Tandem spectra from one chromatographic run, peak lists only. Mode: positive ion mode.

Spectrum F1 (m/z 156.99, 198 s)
# +++ (above 50% of base peak)
106.9921 / 115.9641 / 125.0025
# ++ (10-50%)
74.9380 / 97.0079 / 133.9745
# + (below 10%)
53.9398 / 72.9377 / 78.9975 / 92.9484 / 110.0715 / 113.9638 / 114.9667 / 116.9718 / 126.9553 / 133.9498 / 144.9658 / 151.9605

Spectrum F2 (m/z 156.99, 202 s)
# +++ (above 50% of base peak)
106.9921 / 115.9642 / 125.0025
# ++ (10-50%)
74.9380 / 78.9975 / 97.0079 / 133.9745
# + (below 10%)
53.9397 / 72.9376 / 86.9735 / 92.9484 / 110.0715 / 113.9636 / 114.9657 / 126.9555 / 133.9499 / 144.9658 / 151.9603

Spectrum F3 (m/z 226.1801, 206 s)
# +++ (above 50% of base peak)
81.0703 / 83.0860 / 95.0859 / 180.1745
# ++ (10-50%)
55.0549 / 57.0705 / 67.0549 / 69.0705 / 93.0703 / 97.0651 / 97.1015 / 107.0857 / 111.0805 / 121.1012 / 124.1120 / 163.1480 / 181.1588 / 226.1801

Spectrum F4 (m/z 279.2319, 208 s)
# +++ (above 50% of base peak)
67.0548 / 81.0704 / 95.0859 / 109.1014
# ++ (10-50%)
55.0549 / 69.0705 / 79.0548 / 83.0860 / 93.0702 / 107.0858 / 121.1013 / 123.1169 / 133.1012 / 135.1168 / 147.1168 / 149.0232 / 149.1324 / 261.2211

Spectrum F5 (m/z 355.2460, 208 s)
# +++ (above 50% of base peak)
355.2448
# ++ (10-50%)
337.2217
# + (below 10%)
91.0580 / 114.0917 / 144.1569 / 308.9002 / 319.2118 / 326.9103 / 338.2242

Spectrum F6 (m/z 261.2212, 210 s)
# +++ (above 50% of base peak)
81.0704 / 93.0703 / 95.0859 / 121.1013 / 135.1167 / 261.2215
# ++ (10-50%)
67.0549 / 105.0704 / 107.0859 / 109.1013 / 119.0859 / 131.0860 / 133.1013 / 145.1007 / 147.1169 / 159.1168 / 161.1326 / 243.2109

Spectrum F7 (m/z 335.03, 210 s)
# +++ (above 50% of base peak)
191.0702 / 335.0263
# ++ (10-50%)
205.0497 / 289.0200 / 317.0152
# + (below 10%)
81.0703 / 192.0736 / 206.0554 / 220.0732 / 221.0795 / 223.0517 / 225.0302 / 225.0495 / 227.0285 / 243.0652 / 253.0461 / 279.0429 / 281.0387

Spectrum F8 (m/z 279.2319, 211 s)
# +++ (above 50% of base peak)
67.0548 / 81.0704 / 95.0859 / 109.1014 / 149.0233
# ++ (10-50%)
55.0548 / 69.0705 / 79.0547 / 83.0859 / 93.0702 / 107.0857 / 121.1013 / 123.1170 / 133.1011 / 135.1168 / 149.1323 / 161.1324 / 279.2319

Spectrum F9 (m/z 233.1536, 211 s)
# +++ (above 50% of base peak)
205.1223 / 233.1534
# ++ (10-50%)
95.0495 / 107.0858 / 121.1009 / 145.1014 / 147.1168 / 149.0960 / 149.1321 / 151.1117 / 173.1325 / 175.1116 / 177.0908 / 187.1479 / 189.1277 / 191.1069 / 191.1427 / 215.1434

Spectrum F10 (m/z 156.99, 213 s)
# +++ (above 50% of base peak)
106.9921 / 115.9641 / 125.0025
# ++ (10-50%)
74.9380 / 97.0078 / 133.9745
# + (below 10%)
53.9397 / 72.9375 / 78.9974 / 92.9483 / 110.0714 / 113.9637 / 114.9663 / 126.9554 / 133.9501 / 142.0779 / 144.9653 / 151.9602

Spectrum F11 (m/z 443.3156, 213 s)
# +++ (above 50% of base peak)
135.1168 / 147.1167 / 165.1270 / 175.1113 / 189.1632 / 193.1225 / 207.1739
# ++ (10-50%)
59.0497 / 95.0858 / 105.0699 / 107.0858 / 119.0856 / 121.1012 / 159.1169 / 161.1325 / 177.1274 / 213.1637 / 397.3098

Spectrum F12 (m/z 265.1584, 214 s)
# +++ (above 50% of base peak)
181.1012 / 197.0959 / 209.0960 / 221.1321 / 223.1121 / 247.1482
# ++ (10-50%)
205.1010 / 222.1371 / 223.1469 / 232.1245 / 237.1279 / 248.1514 / 265.1580
# + (below 10%)
95.0858 / 206.1091 / 207.0818 / 210.1008 / 222.1036

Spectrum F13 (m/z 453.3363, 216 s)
# +++ (above 50% of base peak)
93.0701 / 95.0858 / 107.0857 / 109.1015 / 119.0856 / 121.1014 / 133.1011 / 135.1164 / 145.1011 / 147.1167 / 159.1166 / 161.1326 / 171.1163 / 173.1323 / 185.1322 / 187.1479 / 199.1479
# ++ (10-50%)
201.1641

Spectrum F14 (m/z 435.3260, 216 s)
# +++ (above 50% of base peak)
63.8877 / 95.0859 / 107.0859 / 119.0856 / 121.1012 / 133.1011 / 135.1165 / 145.1010 / 147.1167 / 159.1166 / 161.1326 / 171.1166 / 173.1323 / 185.1323 / 187.1478 / 199.1476 / 417.3137 / 435.3251

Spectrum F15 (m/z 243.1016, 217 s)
# +++ (above 50% of base peak)
225.0908 / 243.1014
# ++ (10-50%)
63.8835 / 197.0958 / 215.1066
# + (below 10%)
55.9349 / 113.9639 / 156.0924 / 159.1165 / 169.1004 / 171.1171 / 173.0956 / 184.0882 / 187.1120 / 199.1119 / 200.0833 / 201.0903 / 226.0942

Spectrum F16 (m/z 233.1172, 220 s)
# +++ (above 50% of base peak)
233.1170
# ++ (10-50%)
95.0132 / 147.0803 / 159.1167 / 161.0959 / 173.0961 / 187.1115 / 205.1220 / 215.1065
# + (below 10%)
69.0340 / 119.0855 / 137.0960 / 145.1010 / 149.0598 / 159.0807 / 163.1117 / 179.0702 / 189.0907

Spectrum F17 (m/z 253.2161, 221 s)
# +++ (above 50% of base peak)
69.0704 / 81.0703 / 83.0859 / 95.0859 / 97.1015 / 109.1014 / 121.1012
# ++ (10-50%)
55.0549 / 63.9637 / 67.0548 / 93.0701 / 107.0856 / 119.0856 / 123.1168 / 133.1011 / 135.1168 / 147.1167 / 217.1945

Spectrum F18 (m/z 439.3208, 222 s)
# +++ (above 50% of base peak)
95.0859 / 107.0857 / 109.1013 / 119.0857 / 121.1013 / 133.1012 / 135.1168 / 145.1011 / 147.1167 / 157.1008 / 159.1168 / 161.1324 / 171.1170 / 173.1324 / 175.1481 / 185.1325 / 187.1481 / 201.1635

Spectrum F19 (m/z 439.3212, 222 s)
# +++ (above 50% of base peak)
81.0705 / 95.0859 / 107.0858 / 109.1014 / 119.0857 / 121.1014 / 133.1012 / 135.1170 / 145.1012 / 147.1169 / 159.1168 / 161.1324 / 171.1167 / 173.1326 / 185.1326 / 187.1482 / 199.1484
# ++ (10-50%)
191.1433

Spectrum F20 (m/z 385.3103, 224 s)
# +++ (above 50% of base peak)
95.0859 / 109.1015 / 121.1013 / 135.1169 / 145.1012 / 163.1116 / 191.1794
# ++ (10-50%)
81.0704 / 93.0703 / 107.0858 / 119.0857 / 123.1170 / 133.1012 / 147.1168 / 149.1324 / 159.1167 / 177.1274 / 367.2992

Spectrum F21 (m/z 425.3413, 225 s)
# +++ (above 50% of base peak)
81.0703 / 95.0858 / 107.0857 / 109.1015 / 119.0858 / 121.1014 / 133.1012 / 135.1169 / 147.1167
# ++ (10-50%)
63.9303 / 123.1171 / 137.1326 / 145.1010 / 159.1166 / 161.1322 / 173.1324 / 175.1482 / 187.1481

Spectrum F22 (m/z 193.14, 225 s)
# +++ (above 50% of base peak)
119.0493
# ++ (10-50%)
120.0526 / 193.1416
# + (below 10%)
72.0450 / 91.0544 / 100.0760 / 109.0651

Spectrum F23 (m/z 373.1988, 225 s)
# +++ (above 50% of base peak)
373.1986
# ++ (10-50%)
63.8842
# + (below 10%)
95.9999 / 202.0279 / 246.7905 / 285.1813 / 369.6943

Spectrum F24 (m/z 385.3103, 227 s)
# +++ (above 50% of base peak)
95.0859 / 121.1013 / 123.1169 / 135.1168 / 145.1010 / 163.1116 / 191.1793
# ++ (10-50%)
81.0704 / 93.0702 / 107.0858 / 109.1013 / 119.0857 / 133.1012 / 149.1324 / 159.1168 / 163.1478 / 177.1273 / 367.3002

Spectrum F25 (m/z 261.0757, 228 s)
# +++ (above 50% of base peak)
243.0650
# ++ (10-50%)
215.0701 / 244.0686 / 261.0760
# + (below 10%)
64.0434 / 88.0760 / 159.0436 / 187.0754 / 199.1691 / 200.0467 / 216.0729 / 233.0804

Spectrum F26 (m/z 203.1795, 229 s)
# +++ (above 50% of base peak)
95.0859 / 203.1794
# ++ (10-50%)
81.0703 / 84.9600 / 93.0702 / 105.0700 / 107.0858 / 109.1014 / 119.0856 / 121.1013 / 133.1013 / 147.1167 / 161.1321
# + (below 10%)
67.0547 / 69.0704 / 123.1168 / 148.1200 / 175.1481

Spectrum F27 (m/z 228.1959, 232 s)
# +++ (above 50% of base peak)
95.0859 / 109.1015
# ++ (10-50%)
55.0550 / 67.0549 / 69.0705 / 81.0704 / 83.0860 / 97.1017 / 119.0855 / 133.1012 / 175.1483 / 212.0652
# + (below 10%)
85.0653 / 93.0703 / 97.0651 / 107.0859 / 111.0807 / 123.1171

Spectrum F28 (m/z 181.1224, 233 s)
# +++ (above 50% of base peak)
111.0443
# ++ (10-50%)
55.0550 / 57.0706 / 83.0497 / 93.0704 / 95.0859 / 107.0858 / 116.9721 / 125.0599 / 135.0805 / 135.1169 / 145.1012 / 163.1117 / 181.1223
# + (below 10%)
63.9697 / 81.0704 / 111.0806 / 121.1014

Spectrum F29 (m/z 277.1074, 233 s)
# +++ (above 50% of base peak)
259.0966
# ++ (10-50%)
171.0804 / 199.0755 / 220.0731 / 235.0963 / 244.0732 / 260.0997 / 262.0836
# + (below 10%)
93.0703 / 107.0860 / 121.1014 / 175.0756 / 184.0523 / 203.0703 / 227.0704 / 247.0599 / 262.0478 / 277.1074

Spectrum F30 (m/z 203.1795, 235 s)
# +++ (above 50% of base peak)
95.0859 / 119.0856 / 203.1793
# ++ (10-50%)
81.0704 / 93.0702 / 105.0702 / 107.0858 / 109.1014 / 121.1012 / 133.1012 / 147.1167 / 161.1324 / 175.1480
# + (below 10%)
67.0549 / 69.0705 / 84.9601 / 120.0891 / 123.1170

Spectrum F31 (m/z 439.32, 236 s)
# +++ (above 50% of base peak)
81.0703 / 95.0859 / 107.0858 / 109.1014 / 119.0856 / 121.1012 / 133.1013 / 135.1169 / 147.1169 / 159.1167 / 161.1325 / 173.1322 / 187.1478
# ++ (10-50%)
123.1168 / 145.1012 / 149.1328 / 171.1167 / 185.1325

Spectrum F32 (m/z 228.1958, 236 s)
# +++ (above 50% of base peak)
95.0859 / 109.1014
# ++ (10-50%)
55.0549 / 67.0548 / 69.0704 / 81.0703 / 83.0860 / 93.0703 / 97.1015 / 119.0856 / 133.1012 / 175.1482
# + (below 10%)
64.0565 / 107.0859 / 121.1012 / 123.1167 / 147.1167 / 171.1166

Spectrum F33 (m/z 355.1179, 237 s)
# +++ (above 50% of base peak)
137.0597
# ++ (10-50%)
131.0492 / 135.0440 / 161.0597 / 162.0674 / 163.0752 / 165.0544 / 175.0388 / 187.0753 / 205.0858 / 219.0804 / 247.0753 / 275.0698 / 277.0855 / 279.1016 / 307.0957 / 319.0963
# + (below 10%)
175.0750

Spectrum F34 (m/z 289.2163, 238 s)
# +++ (above 50% of base peak)
121.1014 / 135.1169 / 243.2108
# ++ (10-50%)
81.0704 / 93.0703 / 95.0860 / 107.0858 / 109.1014 / 123.1169 / 133.1013 / 147.1169 / 149.1324 / 159.1169 / 173.1324 / 187.1480 / 193.1219 / 201.1641 / 289.2160

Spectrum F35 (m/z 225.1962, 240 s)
# +++ (above 50% of base peak)
100.1124 / 225.1960
# ++ (10-50%)
83.0860 / 143.1178
# + (below 10%)
55.0548 / 61.0403 / 101.1157 / 220.9063

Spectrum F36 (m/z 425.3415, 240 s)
# +++ (above 50% of base peak)
81.0704 / 95.0859 / 107.0860 / 109.1016 / 119.0857 / 121.1013 / 133.1011 / 135.1168 / 147.1167 / 159.1168 / 161.1325 / 173.1324
# ++ (10-50%)
105.0701 / 123.1168 / 149.1323 / 175.1486 / 187.1481 / 203.1433

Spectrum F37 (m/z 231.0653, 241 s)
# +++ (above 50% of base peak)
129.0699 / 157.0648 / 173.0596
# ++ (10-50%)
143.0491 / 185.0597 / 187.0753
# + (below 10%)
64.0181 / 130.0734 / 131.0857 / 143.0859 / 145.0648 / 158.0677 / 172.0516 / 174.0634 / 208.9437 / 213.0541 / 226.9540 / 231.0649

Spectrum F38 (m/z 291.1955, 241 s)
# +++ (above 50% of base peak)
79.0547 / 81.0704 / 93.0703 / 105.0703 / 107.0858 / 109.0650 / 119.0857 / 131.0856 / 135.0805 / 145.1011 / 147.0804
# ++ (10-50%)
55.0549 / 67.0548 / 91.0546 / 95.0858 / 97.1017 / 117.0700 / 161.0959

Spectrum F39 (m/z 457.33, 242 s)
# +++ (above 50% of base peak)
81.0704 / 95.0859 / 107.0858 / 109.1014 / 119.0858 / 121.1013 / 133.1013 / 135.1170 / 145.1017 / 147.1167 / 159.1171 / 173.1325 / 189.1639
# ++ (10-50%)
69.0705 / 149.1322 / 161.1325 / 187.1481 / 203.1436

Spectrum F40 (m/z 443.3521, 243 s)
# +++ (above 50% of base peak)
63.9597 / 81.0703 / 95.0859 / 107.0858 / 109.1014 / 121.1013 / 133.1011 / 135.1168 / 145.1012 / 147.1167 / 159.1167 / 161.1323
# ++ (10-50%)
105.0704 / 119.0856 / 149.1326 / 163.1479 / 173.1325 / 175.1479

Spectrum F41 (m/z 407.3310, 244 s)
# +++ (above 50% of base peak)
81.0703 / 95.0859 / 107.0858 / 109.1014 / 121.1013 / 185.1324
# ++ (10-50%)
93.0703 / 119.0856 / 133.1013 / 135.1168 / 137.1325 / 145.1011 / 147.1168 / 149.1326 / 159.1168 / 187.1481 / 199.1479 / 407.3294

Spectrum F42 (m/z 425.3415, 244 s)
# +++ (above 50% of base peak)
81.0704 / 95.0859 / 109.1014 / 121.1012 / 137.1324
# ++ (10-50%)
107.0858 / 119.0858 / 123.1169 / 133.1011 / 135.1168 / 145.1011 / 147.1167 / 149.1325 / 157.1010 / 159.1168 / 161.1323 / 163.1481 / 185.1323

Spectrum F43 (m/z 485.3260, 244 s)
# +++ (above 50% of base peak)
201.1638
# ++ (10-50%)
95.0860 / 107.0856 / 109.1016 / 119.0855 / 121.1012 / 133.1010 / 135.1167 / 145.1012 / 147.1167 / 149.1323 / 159.1169 / 161.1324 / 173.1323 / 175.1479 / 187.1479 / 189.1637 / 215.1790

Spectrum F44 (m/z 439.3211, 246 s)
# +++ (above 50% of base peak)
81.0704 / 95.0860 / 107.0860 / 109.1015 / 119.0857 / 121.1013 / 133.1012 / 135.1170 / 145.1012 / 147.1168 / 159.1168 / 161.1324 / 173.1327
# ++ (10-50%)
105.0703 / 171.1171 / 185.1323 / 187.1486 / 199.1484

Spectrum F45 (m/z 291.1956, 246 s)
# +++ (above 50% of base peak)
57.0342 / 135.0806
# ++ (10-50%)
55.0550 / 67.0549 / 79.0547 / 81.0705 / 91.0547 / 93.0704 / 95.0859 / 105.0703 / 107.0856 / 109.0650 / 117.0702 / 119.0854 / 131.0857 / 145.1011 / 147.0807 / 217.1588

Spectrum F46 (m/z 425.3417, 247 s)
# +++ (above 50% of base peak)
81.0704 / 95.0860 / 107.0860 / 109.1015 / 119.0858 / 121.1014 / 133.1015 / 135.0806 / 135.1169 / 147.1169 / 161.1325 / 185.1328
# ++ (10-50%)
131.0856 / 145.1013 / 149.1327 / 159.1168 / 187.1479 / 189.1643

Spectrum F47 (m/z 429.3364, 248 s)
# +++ (above 50% of base peak)
95.0860 / 107.0859 / 109.1015 / 121.1013 / 135.1171 / 145.1013 / 191.1796 / 205.1225
# ++ (10-50%)
81.0705 / 85.0654 / 123.1172 / 133.1014 / 147.1171 / 159.1166 / 161.1325 / 185.1325 / 187.1122 / 203.1435

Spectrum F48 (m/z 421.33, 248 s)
# +++ (above 50% of base peak)
421.3298
# + (below 10%)
64.0014 / 95.0860 / 107.0859 / 109.1015 / 119.0855 / 121.1017 / 133.1014 / 135.1169 / 145.1013 / 159.1167 / 161.1325 / 173.1328 / 183.1045 / 185.1330 / 187.1478 / 198.1270 / 402.3159

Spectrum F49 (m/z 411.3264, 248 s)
# +++ (above 50% of base peak)
81.0705 / 95.0860 / 107.0859 / 109.1015 / 121.1014 / 135.1169 / 161.1324 / 191.1795
# ++ (10-50%)
119.0856 / 123.1171 / 133.1013 / 137.1326 / 145.1012 / 147.1169 / 149.1326 / 159.1169 / 185.1327 / 205.1222

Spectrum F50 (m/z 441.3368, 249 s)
# +++ (above 50% of base peak)
81.0704 / 95.0859 / 107.0858 / 109.1014 / 119.0858 / 121.1014 / 133.1013 / 135.1169 / 145.1011 / 147.1168 / 159.1168 / 161.1326 / 173.1326 / 187.1483 / 201.1640
# ++ (10-50%)
163.1484 / 175.1482 / 185.1324

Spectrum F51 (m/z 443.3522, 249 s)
# +++ (above 50% of base peak)
81.0704 / 95.0860 / 107.0859 / 109.1015 / 119.0857 / 121.1014 / 133.1013 / 135.1169 / 145.1012 / 147.1168 / 159.1169 / 161.1326 / 163.1483 / 187.1483 / 189.1638 / 191.1796
# ++ (10-50%)
149.1325 / 173.1327

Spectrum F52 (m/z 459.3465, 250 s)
# +++ (above 50% of base peak)
81.0704 / 95.0859 / 107.0857 / 109.1014 / 119.0858 / 121.1014 / 123.1168 / 133.1013 / 135.1168 / 145.1009 / 161.1323 / 173.1328
# ++ (10-50%)
63.9322 / 147.1165 / 149.1326 / 159.1168 / 175.1479 / 187.1476

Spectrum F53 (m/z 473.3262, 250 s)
# +++ (above 50% of base peak)
95.0860 / 107.0860 / 109.1015 / 119.0855 / 121.1013 / 133.1012 / 135.1169 / 161.1326 / 187.1482 / 189.1637 / 205.1225 / 207.1740 / 427.3211
# ++ (10-50%)
81.0705 / 145.1006 / 147.1169 / 159.1166 / 409.3113

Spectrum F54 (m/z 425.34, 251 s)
# +++ (above 50% of base peak)
81.0704 / 95.0859 / 107.0860 / 109.1014 / 119.0858 / 121.1013 / 133.1013 / 135.1169 / 145.1013 / 147.1167 / 159.1166 / 161.1324
# ++ (10-50%)
93.0702 / 149.1326 / 175.1482 / 185.1329 / 187.1482 / 189.1638

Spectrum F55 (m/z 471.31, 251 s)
# +++ (above 50% of base peak)
81.0704 / 95.0859 / 107.0858 / 109.1015 / 119.0858 / 121.1013 / 133.1012 / 135.1169 / 147.1170 / 159.1167 / 161.1323 / 173.1328 / 187.1482 / 189.1641 / 471.3044
# ++ (10-50%)
123.1170 / 145.1012 / 201.1639

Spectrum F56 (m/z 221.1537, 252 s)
# +++ (above 50% of base peak)
81.0703 / 93.0702 / 95.0495 / 95.0860 / 107.0858 / 161.1324 / 221.1531
# ++ (10-50%)
63.9224 / 67.0548 / 69.0704 / 79.0548 / 91.0547 / 105.0702 / 119.0857 / 121.1013 / 133.1011 / 185.1325 / 203.1794

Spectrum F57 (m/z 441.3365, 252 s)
# +++ (above 50% of base peak)
81.0704 / 95.0859 / 107.0858 / 109.1014 / 119.0857 / 121.1013 / 133.1012 / 135.1168 / 147.1169 / 159.1170 / 161.1323 / 173.1326 / 187.1481
# ++ (10-50%)
145.1013 / 149.1327 / 175.1483 / 189.1639 / 201.1636

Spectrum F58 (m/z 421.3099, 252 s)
# +++ (above 50% of base peak)
81.0704 / 95.0859 / 107.0858 / 109.1014 / 119.0857 / 121.1012 / 133.1012 / 145.1012 / 147.1168 / 159.1170 / 161.1324 / 171.1169 / 173.1326 / 185.1325 / 187.1482 / 199.1482 / 201.1636 / 403.2990

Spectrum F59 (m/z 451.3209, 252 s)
# +++ (above 50% of base peak)
63.8960 / 95.0859 / 107.0859 / 109.1015 / 119.0857 / 121.1014 / 133.1012 / 135.1169 / 145.1012 / 147.1169 / 157.1011 / 159.1170 / 161.1325 / 171.1169 / 173.1323 / 185.1326 / 187.1482
# ++ (10-50%)
105.0701

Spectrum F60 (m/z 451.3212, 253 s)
# +++ (above 50% of base peak)
81.0703 / 95.0859 / 107.0858 / 109.1014 / 119.0858 / 121.1013 / 133.1013 / 135.1169 / 145.1013 / 147.1167 / 157.1013 / 159.1169 / 161.1325 / 171.1169 / 173.1324 / 185.1327 / 199.1481 / 201.1641

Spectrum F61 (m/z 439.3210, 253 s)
# +++ (above 50% of base peak)
81.0704 / 95.0860 / 107.0859 / 109.1014 / 119.0857 / 121.1013 / 133.1012 / 135.1168 / 145.1011 / 147.1168 / 149.1323 / 159.1169 / 161.1323 / 173.1326 / 185.1325 / 439.3203
# ++ (10-50%)
187.1481 / 201.1637

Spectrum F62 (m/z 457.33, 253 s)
# +++ (above 50% of base peak)
81.0704 / 95.0860 / 107.0859 / 109.1015 / 119.0859 / 121.1013 / 133.1014 / 135.1170 / 147.1169 / 159.1169 / 161.1327
# ++ (10-50%)
93.0703 / 123.1171 / 145.1012 / 149.1328 / 173.1326 / 175.1482 / 189.1639

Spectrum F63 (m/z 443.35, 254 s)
# +++ (above 50% of base peak)
81.0704 / 95.0859 / 107.0859 / 109.1015 / 121.1014 / 123.1169 / 135.1168 / 137.1325
# ++ (10-50%)
119.0858 / 133.1011 / 145.1012 / 147.1169 / 149.1326 / 159.1169 / 161.1324 / 191.1795 / 221.1538 / 443.3530

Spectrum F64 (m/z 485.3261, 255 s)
# +++ (above 50% of base peak)
95.0860 / 119.0857 / 187.1483 / 189.1640 / 205.1587 / 233.1541 / 439.3227 / 485.3296
# ++ (10-50%)
107.0860 / 109.1015 / 121.1014 / 133.1015 / 135.1168 / 147.1169 / 159.1171 / 161.1323 / 173.1327 / 175.1483

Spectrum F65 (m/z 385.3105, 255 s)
# +++ (above 50% of base peak)
95.0860 / 121.1014 / 135.1170 / 145.1013 / 163.1118 / 191.1795
# ++ (10-50%)
81.0705 / 93.0704 / 107.0859 / 109.1016 / 119.0858 / 123.1171 / 133.1014 / 147.1170 / 149.1326 / 163.1481 / 177.1275 / 367.2999

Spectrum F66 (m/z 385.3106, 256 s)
# +++ (above 50% of base peak)
95.0860 / 109.1015 / 119.0858 / 121.1014 / 135.1169 / 145.1013 / 163.1118 / 191.1795
# ++ (10-50%)
81.0704 / 93.0703 / 107.0859 / 123.1170 / 133.1013 / 147.1169 / 149.1326 / 159.1168 / 163.1480 / 177.1275

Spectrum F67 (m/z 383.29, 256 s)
# +++ (above 50% of base peak)
163.1118
# ++ (10-50%)
81.0704 / 93.0703 / 95.0860 / 105.0702 / 107.0860 / 109.1015 / 119.0858 / 121.1013 / 133.1013 / 135.1169 / 137.0962 / 145.1012 / 147.1169 / 149.1326 / 159.1169 / 177.1276 / 383.2939

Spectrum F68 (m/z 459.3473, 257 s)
# +++ (above 50% of base peak)
63.9298 / 95.0860 / 107.0859 / 109.1016 / 119.0857 / 121.1014 / 133.1015 / 135.1171 / 145.1010 / 159.1172
# ++ (10-50%)
81.0704 / 93.0706 / 147.1165 / 161.1332 / 175.1484 / 187.1483 / 189.1638 / 191.1799

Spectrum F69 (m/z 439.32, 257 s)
# +++ (above 50% of base peak)
81.0705 / 95.0861 / 107.0859 / 109.1016 / 119.0859 / 121.1014 / 133.1016 / 135.1171 / 145.1015 / 147.1169 / 159.1172 / 161.1328 / 173.1327
# ++ (10-50%)
105.0703 / 149.1327 / 175.1485 / 187.1487 / 189.1643

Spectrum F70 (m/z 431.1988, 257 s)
# +++ (above 50% of base peak)
220.0873 / 431.1985
# ++ (10-50%)
195.0920 / 237.1138 / 313.1452
# + (below 10%)
81.0704 / 95.0858 / 119.0607 / 121.1013 / 221.0906 / 238.1166 / 314.1483

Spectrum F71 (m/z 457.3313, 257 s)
# +++ (above 50% of base peak)
81.0705 / 95.0860 / 107.0859 / 109.1014 / 119.0858 / 121.1013 / 133.1013 / 135.1169 / 145.1011 / 147.1170 / 149.1325 / 159.1170 / 161.1324 / 173.1330
# ++ (10-50%)
93.0704 / 175.1488 / 187.1480 / 189.1640

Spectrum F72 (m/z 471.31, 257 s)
# +++ (above 50% of base peak)
95.0860 / 107.0860 / 109.1015 / 119.0857 / 121.1013 / 133.1012 / 135.1169 / 147.1171 / 159.1170 / 471.3062
# ++ (10-50%)
81.0705 / 123.1172 / 145.1012 / 161.1325 / 171.1169 / 187.1479 / 189.1641 / 217.1588

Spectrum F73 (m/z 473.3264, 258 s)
# +++ (above 50% of base peak)
81.0704 / 95.0860 / 107.0860 / 109.1015 / 119.0859 / 121.1014 / 133.1013 / 135.1171 / 147.1169 / 159.1170 / 173.1324 / 189.1639
# ++ (10-50%)
93.0705 / 149.1328 / 161.1323 / 185.1322 / 187.1481 / 191.1797

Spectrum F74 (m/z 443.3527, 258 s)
# +++ (above 50% of base peak)
95.0860 / 109.1015 / 121.1012 / 135.1170
# ++ (10-50%)
63.9679 / 81.0705 / 107.0859 / 119.0858 / 123.1172 / 133.1013 / 137.1327 / 145.1010 / 147.1170 / 159.1172 / 161.1327 / 173.1326 / 191.1797 / 221.1541

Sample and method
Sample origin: Euphorbiaceae
Acquired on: Q-Exactive Plus
Preparation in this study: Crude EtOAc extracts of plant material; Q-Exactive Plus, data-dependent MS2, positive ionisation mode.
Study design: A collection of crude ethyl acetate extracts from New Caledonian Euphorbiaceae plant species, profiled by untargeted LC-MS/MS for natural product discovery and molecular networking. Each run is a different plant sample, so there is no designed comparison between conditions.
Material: plant crude extract
Extract: ethyl acetate
Setting: New Caledonia
Method: Q-Exactive Plus, ddMS2, positive mode
Title: New Caledonian Euphorbiaceae part1
Accession: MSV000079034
